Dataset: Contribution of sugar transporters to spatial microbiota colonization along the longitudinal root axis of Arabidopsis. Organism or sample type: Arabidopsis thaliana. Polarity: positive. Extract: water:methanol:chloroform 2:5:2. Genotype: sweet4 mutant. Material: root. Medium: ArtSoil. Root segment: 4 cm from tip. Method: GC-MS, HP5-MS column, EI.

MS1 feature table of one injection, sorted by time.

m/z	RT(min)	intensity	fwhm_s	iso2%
157.0	20.57	2.1e3	5	-
121.0	20.57	2.0e3	2	-
202.0	20.57	1.9e3	4	-
203.1	20.58	3.5e3	2	-
139.1	20.58	3.1e3	2	-
319.1	20.58	2.2e3	2	-
184.1	20.58	2.1e3	2	-
169.0	20.58	4.3e3	2	-
271.1	20.58	3.5e3	2	-
243.1	20.58	3.2e3	2	-
192.0	20.58	3.1e3	2	-
161.0	20.58	2.1e3	2	-
116.0	20.58	2.5e3	2	-
188.0	20.66	1.8e3	2	-
243.1	20.66	3.6e3	2	-
236.0	20.66	3.1e3	2	-
333.1	20.66	2.8e3	2	-
160.0	20.66	2.6e3	2	-
229.1	20.66	1.7e3	2	-
218.1	20.66	5.8e3	2	-
169.0	20.66	4.4e3	2	-
219.0	20.66	3.4e3	2	-
319.1	20.66	3.0e3	2	23
494.3	20.66	2.9e3	2	-
189.0	20.66	2.9e3	2	-
451.2	20.66	2.2e3	2	24
231.0	20.66	1.9e3	2	-
175.0	20.66	1.8e3	2	-
271.1	20.67	4.0e3	2	-
245.0	20.67	2.6e3	2	-
305.1	20.67	2.1e3	2	-
117.0	20.71	1.1e4	2	-
361.2	20.71	9.4e3	2	21
129.0	20.71	7.3e3	2	-
132.0	20.71	6.8e3	2	-
201.1	20.71	1.7e3	2	-
425.4	20.72	6.0e3	2	-
145.0	20.72	5.9e3	3	-
440.3	20.72	2.0e3	1	-
401.0	20.73	9.1e3	2	-
